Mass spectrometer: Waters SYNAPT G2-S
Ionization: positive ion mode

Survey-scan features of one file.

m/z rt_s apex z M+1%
180.985 278 2.8e2 - -
112.967 278 2.8e2 - -
121.065 282 1.5e3 - -
218.928 282 1.3e3 - -
360.238 282 1.1e3 - -
445.109 282 8.5e2 - -
142.966 282 5.7e2 - -
193.917 282 4.8e2 - -
215.125 282 4.0e2 - -
250.900 287 1.4e3 - -
318.227 287 1.1e3 - -
214.918 287 9.6e2 - -
427.156 287 9.4e2 - -
181.933 287 8.6e2 - -
270.908 287 4.8e2 - -
150.915 287 4.3e2 - -
357.841 287 4.0e2 - -
134.943 287 2.1e2 - -
180.102 290 1.5e3 - -
286.920 290 9.6e2 - -
197.081 290 9.3e2 - -
371.203 290 5.2e2 - -
101.940 290 4.1e2 - -
222.959 290 4.1e2 - -
239.957 290 3.8e2 - -
413.176 290 3.3e2 - -
414.272 290 3.2e2 - -
213.923 290 2.6e2 - -
223.905 290 2.6e2 - -
138.055 290 2.3e2 - -
298.050 293 1.5e3 - -
191.107 293 1.2e3 - -
185.096 293 6.3e2 - -
121.101 293 5.8e2 - -
177.055 293 5.4e2 - -
203.070 293 5.4e2 - -
247.892 293 5.1e2 - -
301.141 293 4.0e2 - -
223.130 293 3.9e2 - -
173.096 293 3.5e2 - -
489.135 293 3.3e2 - -
313.161 293 2.8e2 - -
173.985 293 2.0e2 - -
167.917 298 1.8e3 - -
253.142 298 1.7e3 - -
421.109 298 7.0e2 - -
209.927 298 6.3e2 - -
116.976 298 6.0e2 - -
184.885 298 4.7e2 - -
207.067 298 4.2e2 - -
288.921 298 3.8e2 - -
239.089 298 3.2e2 - -
129.015 298 2.5e2 - -
163.039 298 2.5e2 - -
407.130 302 2.1e3 - -
102.013 302 1.0e3 - -
179.991 302 6.7e2 - -
156.890 302 5.1e2 - -
307.862 302 3.9e2 - -
201.888 302 3.9e2 - -
207.111 302 3.4e2 - -
435.164 302 3.2e2 - -
116.950 302 3.0e2 - -
210.937 302 2.8e2 - -
155.085 302 2.4e2 - -
423.128 306 2.0e3 - -
208.944 306 1.9e3 - -
269.912 306 9.2e2 - -
321.142 306 5.5e2 - -
410.144 306 3.8e2 - -
383.127 306 3.1e2 - -
229.122 310 2.0e3 - -
123.080 310 1.9e3 - -
175.075 310 1.6e3 - -
475.120 310 1.5e3 - -
267.056 310 1.4e3 - -
153.022 310 1.3e3 - -
203.107 310 1.1e3 - -
141.959 310 8.3e2 - -
138.964 310 7.6e2 - -
149.060 310 5.8e2 - -
563.243 310 5.7e2 - -
227.884 310 4.7e2 - -
179.070 310 2.6e2 - -
239.059 315 1.8e3 - -
112.956 315 1.3e3 - -
158.961 315 1.1e3 - -
133.064 315 1.0e3 - -
301.078 315 6.6e2 - -
166.959 315 5.2e2 - -
138.990 315 4.3e2 - -
149.907 315 3.9e2 - -
220.113 315 3.1e2 - -
426.143 315 2.8e2 - -
261.041 315 2.6e2 - -
149.132 315 2.1e2 - -
124.087 315 2.1e2 - -
377.084 318 1.7e3 - -
192.931 318 4.3e2 - -
130.008 318 3.1e2 - -
